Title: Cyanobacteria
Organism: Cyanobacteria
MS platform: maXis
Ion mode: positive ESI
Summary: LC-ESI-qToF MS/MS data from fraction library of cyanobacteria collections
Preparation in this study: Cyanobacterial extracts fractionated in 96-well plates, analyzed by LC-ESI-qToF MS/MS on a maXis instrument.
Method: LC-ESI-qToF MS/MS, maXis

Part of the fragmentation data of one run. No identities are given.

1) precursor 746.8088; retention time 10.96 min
709.3800; I=999
710.3851; I=293
711.3801; I=131
693.3504; I=74

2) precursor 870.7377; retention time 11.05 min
226.9525; I=999
430.9154; I=449
498.9064; I=283
362.9283; I=275
158.9639; I=250
566.8997; I=232
832.2866; I=207
441.2947; I=129
438.4999; I=127
702.8656; I=125

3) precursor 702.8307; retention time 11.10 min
226.9523; I=999
430.9118; I=658
362.9271; I=638
158.9630; I=486
498.9032; I=219
669.4674; I=174
346.1619; I=148
345.1606; I=146
432.9159; I=144
639.4171; I=142

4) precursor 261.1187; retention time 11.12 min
111.1220; I=999
188.9871; I=999
103.9553; I=981
219.1023; I=889
259.0777; I=851
259.1203; I=851
195.1501; I=796
259.2790; I=777
234.1006; I=759
208.1400; I=722

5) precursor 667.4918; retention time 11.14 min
158.9637; I=999
226.9496; I=749
362.9270; I=691
664.4297; I=489
430.9099; I=452
375.8661; I=303
296.8838; I=298
331.2230; I=298
242.9307; I=292
289.2319; I=287

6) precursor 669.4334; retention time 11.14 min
226.9532; I=999
362.9265; I=959
666.9909; I=916
667.5244; I=659
430.9159; I=655
158.9626; I=471
537.9201; I=224
634.8547; I=221
241.0683; I=203
366.8976; I=203

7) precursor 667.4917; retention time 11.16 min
226.9525; I=999
362.9259; I=820
158.9666; I=636
665.5106; I=522
430.9218; I=512
498.8925; I=373
465.2285; I=308
330.7433; I=303
226.2846; I=293
185.1354; I=278

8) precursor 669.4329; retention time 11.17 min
362.9279; I=999
667.5260; I=825
226.9524; I=815
430.9134; I=516
158.9651; I=322
666.9843; I=273
667.4059; I=270
667.4457; I=266
498.9102; I=250
320.9503; I=230

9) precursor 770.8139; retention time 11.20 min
226.9513; I=999
430.9178; I=576
498.9048; I=477
158.9646; I=441
566.8918; I=180
294.9415; I=142
473.0705; I=140
515.0615; I=133
634.8667; I=131
362.9251; I=129

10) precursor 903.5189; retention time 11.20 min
226.9505; I=999
901.5458; I=806
430.9187; I=272
625.2677; I=206
824.5332; I=184
362.9266; I=176
626.2719; I=170
607.2535; I=169
702.8690; I=167
610.2838; I=161

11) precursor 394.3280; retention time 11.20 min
134.0954; I=999
226.9508; I=683
158.9630; I=644
322.2562; I=625
184.8912; I=496
323.2538; I=425
392.3614; I=348
361.3141; I=329
110.9042; I=284
226.8711; I=284

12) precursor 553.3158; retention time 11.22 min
497.2794; I=999
498.2833; I=288
550.6274; I=162
499.2898; I=86
551.3516; I=84
551.6345; I=72
497.3695; I=54
497.4432; I=49
158.9644; I=42
420.7805; I=41

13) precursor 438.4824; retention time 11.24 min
372.1572; I=999
242.2830; I=872
371.1578; I=859
214.2578; I=760
215.1151; I=760
435.7916; I=746
160.1574; I=732
300.7933; I=732
428.2317; I=732
415.3164; I=718

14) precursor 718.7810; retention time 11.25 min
226.9503; I=999
498.8950; I=822
227.9609; I=711
430.9099; I=500
583.8717; I=474
402.9862; I=457
686.6479; I=457
370.2900; I=432
547.3414; I=432
111.1161; I=423

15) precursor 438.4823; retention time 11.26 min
371.1614; I=999
242.2838; I=747
372.1574; I=708
273.0570; I=511
214.2531; I=480
330.9890; I=440
64.0781; I=432
179.1830; I=401
244.7777; I=385
401.9202; I=370

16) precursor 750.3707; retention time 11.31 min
709.3799; I=999
711.3755; I=605
710.3792; I=533
712.3791; I=208
747.8484; I=197
746.8502; I=142
748.8524; I=103
693.3423; I=96
713.3795; I=67
366.0693; I=61

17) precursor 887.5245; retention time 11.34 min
609.2707; I=999
591.2621; I=519
610.2755; I=324
608.2673; I=308
592.2621; I=232
515.2459; I=201
158.9663; I=195
226.9504; I=195
577.2485; I=193
885.5511; I=187

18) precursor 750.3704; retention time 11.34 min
709.3799; I=999
710.3795; I=482
711.3777; I=415
712.3801; I=229
746.8474; I=200
747.8370; I=133
226.9534; I=119
713.3882; I=92
748.8531; I=77
693.3511; I=70

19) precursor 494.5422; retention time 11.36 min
226.9513; I=999
242.2835; I=419
184.9021; I=333
266.7627; I=312
252.8830; I=301
492.5446; I=290
270.3188; I=279
489.3387; I=279
492.9996; I=269
490.8103; I=263

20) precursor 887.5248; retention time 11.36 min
609.2691; I=999
549.2474; I=912
226.9524; I=783
608.2647; I=599
591.2495; I=519
611.2605; I=515
610.2739; I=491
592.2656; I=414
612.2515; I=313
498.9121; I=285

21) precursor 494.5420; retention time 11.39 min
226.9532; I=999
362.9363; I=276
455.3269; I=253
270.3188; I=217
492.2956; I=166
293.1110; I=152
158.9657; I=149
220.9391; I=140
320.8568; I=140
453.7850; I=140

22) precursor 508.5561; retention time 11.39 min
505.3321; I=999
438.2267; I=680
257.1577; I=577
188.1065; I=515
226.9494; I=494
240.2741; I=484
374.8802; I=464
326.7874; I=453
464.5236; I=453
505.1908; I=453

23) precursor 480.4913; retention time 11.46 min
441.3003; I=999
228.2369; I=935
226.9552; I=832
421.8554; I=819
173.0818; I=768
128.1405; I=704
436.9821; I=653
95.0832; I=640
450.2317; I=615
256.2661; I=576

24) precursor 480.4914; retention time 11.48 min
256.2633; I=999
441.2968; I=463
228.2308; I=367
121.0674; I=319
242.2770; I=307
343.1365; I=307
233.0880; I=283
455.1554; I=277
226.9470; I=265
438.3219; I=265

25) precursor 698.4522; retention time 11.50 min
226.9505; I=999
430.9103; I=876
566.8847; I=786
696.5054; I=525
498.9020; I=467
362.9282; I=302
228.9584; I=247
193.1505; I=210
294.9380; I=210
688.6849; I=199

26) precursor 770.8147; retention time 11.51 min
226.9504; I=999
430.9121; I=403
498.8999; I=388
158.9654; I=351
362.9263; I=300
634.8790; I=192
499.9072; I=186
566.8856; I=175
363.9125; I=152
369.7329; I=119

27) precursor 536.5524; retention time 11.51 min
492.5513; I=999
533.3537; I=807
226.9488; I=751
265.9604; I=669
254.2783; I=651
238.2629; I=568
460.9213; I=531
284.2949; I=522
336.9286; I=486
504.2866; I=477

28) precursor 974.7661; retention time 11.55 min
226.9527; I=999
702.8675; I=389
430.9141; I=306
838.8381; I=239
770.8465; I=217
294.9385; I=209
494.5586; I=185
906.8133; I=178
158.9651; I=150
431.9161; I=146

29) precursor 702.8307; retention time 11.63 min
430.9137; I=999
226.9529; I=838
158.9642; I=621
362.9257; I=613
699.4860; I=386
498.9041; I=384
698.9807; I=212
669.9695; I=183
437.1818; I=166
700.4493; I=160

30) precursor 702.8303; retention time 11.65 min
226.9512; I=999
430.9146; I=722
158.9653; I=286
498.9017; I=256
699.5005; I=246
362.9308; I=167
566.8871; I=150
634.8716; I=126
698.9868; I=126
699.9944; I=121

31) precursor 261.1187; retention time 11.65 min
70.9840; I=999
192.2120; I=934
259.0258; I=868
187.0406; I=819
259.0728; I=786
174.1095; I=720
178.9909; I=688
233.0973; I=655
259.1144; I=655
230.9934; I=622

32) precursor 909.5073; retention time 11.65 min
226.9509; I=999
430.9126; I=541
631.2546; I=411
537.2274; I=382
555.2321; I=373
634.8821; I=287
362.9220; I=265
538.2242; I=263
587.2556; I=220
905.5779; I=213

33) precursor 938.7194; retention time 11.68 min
226.9516; I=999
362.9262; I=332
158.9661; I=232
634.8820; I=216
935.5636; I=192
430.9132; I=162
934.5693; I=157
498.8925; I=149
503.2348; I=140
526.8401; I=116

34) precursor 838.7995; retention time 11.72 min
227.0061; I=999
567.0228; I=506
703.0342; I=347
431.0156; I=282
635.0248; I=201
159.0027; I=161
295.0105; I=141
363.0144; I=130
291.2604; I=102
835.8517; I=97

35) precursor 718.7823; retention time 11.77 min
363.0181; I=999
227.0079; I=732
159.0016; I=604
716.9805; I=522
448.0164; I=509
648.6476; I=394
352.9189; I=363
491.4931; I=363
647.6442; I=363
433.0309; I=337

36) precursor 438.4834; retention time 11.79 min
371.2531; I=999
266.2033; I=504
228.0158; I=404
316.9850; I=380
234.1427; I=347
435.3249; I=347
267.0191; I=330
421.1439; I=330
354.1843; I=322
373.3230; I=306

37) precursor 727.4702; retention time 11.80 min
685.5968; I=999
686.6006; I=439
591.6417; I=430
725.8618; I=374
159.0023; I=365
687.6078; I=310
725.6655; I=310
725.7498; I=310
577.5701; I=245
201.0081; I=227

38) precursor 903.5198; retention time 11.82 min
227.0634; I=999
499.1397; I=482
363.1004; I=345
159.0428; I=253
431.1211; I=218
661.6261; I=190
635.1791; I=177
606.5621; I=166
567.1630; I=159
772.2356; I=159

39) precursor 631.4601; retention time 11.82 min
227.0631; I=999
363.1019; I=553
431.1203; I=537
159.0427; I=380
499.1445; I=218
432.1263; I=129
628.7677; I=117
357.3230; I=113
500.1463; I=105
629.0566; I=105

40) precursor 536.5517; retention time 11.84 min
492.6692; I=999
256.3236; I=696
116.1351; I=595
409.8846; I=595
266.0286; I=528
405.0111; I=528
495.6604; I=528
227.0021; I=494
244.1547; I=494
534.7228; I=471

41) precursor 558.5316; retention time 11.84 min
516.6287; I=999
556.7560; I=544
353.0348; I=495
135.0391; I=475
499.0099; I=455
151.0639; I=445
352.9937; I=445
215.0440; I=425
288.0275; I=425
343.2048; I=425

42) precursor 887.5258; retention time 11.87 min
591.0893; I=999
610.1096; I=708
592.0861; I=682
226.8862; I=587
549.0953; I=487
531.0821; I=379
609.0920; I=325
608.0833; I=295
885.3300; I=295
515.0895; I=283

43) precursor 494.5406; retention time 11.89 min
226.8240; I=999
270.1631; I=459
268.1420; I=301
256.1165; I=255
492.3837; I=239
311.6975; I=235
492.0123; I=212
358.7516; I=193
374.9464; I=185
356.9338; I=177

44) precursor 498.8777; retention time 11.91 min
226.8861; I=999
495.4226; I=371
158.9175; I=285
496.4228; I=166
294.8583; I=121
362.8198; I=104
227.8929; I=103
90.9497; I=95
430.7856; I=89
466.1783; I=74

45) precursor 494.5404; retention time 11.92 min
226.8828; I=999
362.8184; I=385
242.1745; I=317
254.2003; I=293
430.1141; I=281
491.1552; I=269
340.2603; I=229
243.2175; I=209
138.0899; I=193
243.8696; I=193

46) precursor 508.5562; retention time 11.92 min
371.0652; I=999
505.3769; I=765
506.3818; I=663
372.0487; I=500
439.0201; I=500
270.9394; I=479
256.2324; I=469
493.5059; I=469
175.9041; I=459
218.8655; I=459

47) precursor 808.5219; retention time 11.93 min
146.0748; I=999
226.8855; I=235
147.0829; I=154
362.8258; I=149
150.0818; I=104
498.7543; I=99
158.9168; I=82
144.0001; I=71
735.4601; I=70
90.9528; I=67

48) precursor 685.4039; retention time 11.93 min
683.4335; I=999
617.5067; I=860
618.5129; I=645
226.9510; I=394
642.8386; I=367
614.3506; I=327
664.4547; I=327
643.1393; I=305
675.9675; I=291
668.1614; I=282

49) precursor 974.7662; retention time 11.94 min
226.9509; I=999
702.8560; I=360
362.9243; I=296
634.8710; I=214
430.9120; I=167
566.8762; I=157
315.1842; I=151
498.8851; I=106
838.8275; I=104
906.8036; I=101

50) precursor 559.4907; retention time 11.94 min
226.9495; I=999
516.5054; I=570
357.1400; I=467
557.4192; I=397
218.9183; I=365
343.1274; I=320
217.9277; I=307
555.8392; I=307
529.8054; I=301
275.1009; I=295

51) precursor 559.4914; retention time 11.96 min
226.9508; I=999
352.8031; I=478
173.0812; I=441
257.0645; I=412
207.9735; I=397
521.7486; I=367
377.1600; I=345
352.9041; I=338
557.3712; I=338
367.0710; I=331

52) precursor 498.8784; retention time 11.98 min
227.0065; I=999
159.0027; I=305
496.6642; I=300
495.6890; I=276
496.6780; I=170
363.0139; I=166
228.0103; I=147
495.6523; I=143
496.9366; I=123
295.0098; I=87

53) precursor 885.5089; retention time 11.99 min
227.0077; I=999
591.4055; I=985
295.0077; I=711
609.4167; I=646
549.3845; I=522
825.7311; I=452
826.7214; I=328
827.7473; I=323
785.7982; I=303
363.0144; I=283

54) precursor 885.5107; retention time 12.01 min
550.5151; I=999
591.5376; I=935
609.5552; I=779
825.9361; I=752
227.0621; I=697
363.0964; I=642
617.8051; I=633
816.9188; I=633
218.2197; I=541
635.1689; I=513

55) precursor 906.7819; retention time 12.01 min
227.0600; I=999
635.1799; I=407
903.9969; I=312
363.1026; I=303
905.0020; I=254
159.0414; I=242
431.1219; I=223
567.1611; I=202
703.2045; I=198
771.2207; I=151

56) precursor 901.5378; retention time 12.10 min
226.8868; I=999
770.6289; I=464
430.7933; I=364
623.1030; I=289
362.8182; I=258
498.7597; I=196
899.5088; I=164
559.3477; I=158
431.8000; I=152
634.6979; I=152

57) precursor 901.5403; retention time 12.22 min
623.5104; I=999
624.5153; I=580
622.5042; I=366
561.4495; I=361
560.4439; I=254
227.0327; I=209
562.4564; I=167
564.4734; I=163
577.4844; I=162
625.5150; I=148

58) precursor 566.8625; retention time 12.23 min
227.0332; I=999
363.0580; I=598
295.0527; I=205
159.0236; I=195
431.0698; I=192
564.8377; I=182
364.0576; I=139
499.0945; I=130
564.6283; I=90
563.6386; I=76

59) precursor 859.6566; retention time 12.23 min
857.9944; I=999
755.8556; I=593
756.8561; I=500
757.8693; I=250
758.8694; I=228
207.1732; I=214
227.0352; I=203
377.4004; I=183
501.5346; I=169
841.9898; I=157

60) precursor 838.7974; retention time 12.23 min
227.0337; I=999
431.0712; I=432
585.6561; I=326
703.1165; I=270
587.6827; I=256
159.0234; I=229
547.6638; I=208
567.0955; I=199
291.3007; I=191
293.3161; I=189

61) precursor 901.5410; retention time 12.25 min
623.5115; I=999
622.5054; I=452
561.4500; I=436
624.5159; I=304
563.4670; I=224
573.4555; I=188
560.4444; I=170
562.4561; I=136
625.5178; I=118
363.0529; I=107

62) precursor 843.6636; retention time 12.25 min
841.9934; I=999
291.2993; I=430
840.9854; I=373
587.6738; I=364
293.3142; I=274
585.6591; I=244
547.6751; I=145
589.6857; I=130
584.6453; I=126
841.8887; I=126

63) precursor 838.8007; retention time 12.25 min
227.0336; I=999
291.2976; I=583
567.0919; I=500
703.1178; I=403
159.0194; I=392
551.7079; I=337
587.6743; I=300
635.1033; I=255
585.6621; I=245
552.7057; I=171

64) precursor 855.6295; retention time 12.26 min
755.8504; I=999
757.8718; I=529
227.0327; I=415
853.9504; I=379
756.8509; I=329
461.5161; I=313
159.0225; I=290
603.6862; I=244
501.5262; I=241
551.6870; I=241

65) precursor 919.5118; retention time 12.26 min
539.4401; I=999
645.4684; I=949
646.4675; I=491
595.4073; I=422
540.4441; I=408
917.8816; I=277
679.5205; I=225
551.4055; I=215
593.4542; I=205
533.4136; I=181

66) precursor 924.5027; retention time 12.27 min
645.3510; I=999
539.3420; I=816
540.3448; I=543
646.3536; I=490
922.1703; I=270
226.9931; I=243
537.3215; I=183
602.3596; I=177
601.3588; I=151
615.3799; I=151

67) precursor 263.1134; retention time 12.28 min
261.1794; I=999
229.1610; I=111
236.1373; I=82
193.1177; I=81
254.9213; I=77
56.0436; I=71
239.8924; I=59
252.9172; I=56

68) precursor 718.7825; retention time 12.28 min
362.9951; I=999
716.9296; I=813
226.9944; I=611
715.8141; I=552
447.9828; I=515
353.8678; I=410
87.0823; I=403
243.7243; I=380
180.1468; I=358
227.9905; I=343

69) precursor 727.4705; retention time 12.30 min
685.4340; I=999
727.4683; I=494
686.4384; I=431
687.4422; I=225
226.9532; I=170
362.9243; I=148
430.9139; I=121
725.6752; I=115
388.8607; I=106
725.7429; I=105

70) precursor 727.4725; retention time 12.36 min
685.4345; I=999
686.4359; I=590
727.4670; I=221
725.5928; I=124
388.8489; I=111
521.9159; I=111
387.1970; I=101
685.2447; I=96
269.9729; I=94
294.9341; I=94

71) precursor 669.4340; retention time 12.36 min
226.9506; I=999
430.9142; I=525
667.4034; I=209
227.9557; I=191
498.8987; I=149
311.2859; I=145
294.9370; I=111
265.9604; I=109
283.2617; I=105
362.9265; I=104

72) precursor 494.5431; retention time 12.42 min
226.9535; I=999
254.2863; I=717
492.5382; I=471
362.9265; I=456
242.2829; I=435
463.2792; I=362
357.8978; I=355
312.2341; I=348
322.3120; I=340
385.2382; I=340

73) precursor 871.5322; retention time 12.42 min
593.2734; I=999
594.2715; I=568
592.2666; I=506
535.2334; I=462
595.2552; I=419
533.2564; I=417
226.9530; I=408
362.9260; I=298
534.2615; I=200
430.9145; I=185

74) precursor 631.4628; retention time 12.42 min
226.9506; I=999
362.9261; I=552
430.9140; I=539
158.9644; I=245
498.9013; I=115
629.3691; I=114
156.9841; I=99
502.8705; I=94
599.8712; I=92
159.9755; I=90

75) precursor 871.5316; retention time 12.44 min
593.2711; I=999
533.2492; I=868
226.9505; I=800
595.2507; I=579
592.2656; I=555
594.2734; I=452
534.2528; I=363
158.9633; I=278
566.8933; I=249
498.8905; I=230

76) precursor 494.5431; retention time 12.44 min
362.9245; I=999
226.9515; I=538
270.3126; I=473
158.9657; I=455
284.9922; I=337
427.1503; I=331
463.2734; I=319
373.8767; I=313
134.1032; I=307
395.0682; I=278

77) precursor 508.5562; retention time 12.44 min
226.9469; I=999
371.1606; I=862
166.1014; I=822
158.9671; I=767
421.2274; I=698
244.1225; I=644
318.8972; I=644
506.5155; I=630
406.7154; I=589
469.3372; I=575

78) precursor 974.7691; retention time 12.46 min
226.9518; I=999
702.8697; I=431
294.9431; I=291
838.8347; I=290
362.9253; I=200
634.8722; I=196
430.9214; I=175
839.8331; I=165
158.9653; I=152
498.9026; I=130

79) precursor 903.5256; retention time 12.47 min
226.9517; I=999
362.9251; I=376
158.9654; I=347
430.9094; I=308
770.8535; I=306
634.8727; I=273
901.5668; I=230
576.2713; I=224
838.8480; I=224
227.9585; I=193

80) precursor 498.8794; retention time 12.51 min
226.9423; I=999
362.9138; I=196
158.9568; I=126
495.5478; I=105
430.8910; I=77
497.2358; I=61
295.9181; I=55
496.2339; I=49
496.2777; I=42

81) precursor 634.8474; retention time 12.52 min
226.9403; I=999
430.8945; I=926
362.9090; I=720
158.9571; I=578
294.9229; I=253
498.8760; I=236
631.4517; I=163
632.4652; I=129
431.8998; I=103
228.7949; I=73

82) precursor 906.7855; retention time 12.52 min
226.9413; I=999
430.8963; I=242
362.9093; I=236
498.8738; I=199
294.9229; I=189
702.8295; I=152
770.8165; I=130
634.8508; I=95
838.7993; I=90
903.5359; I=83
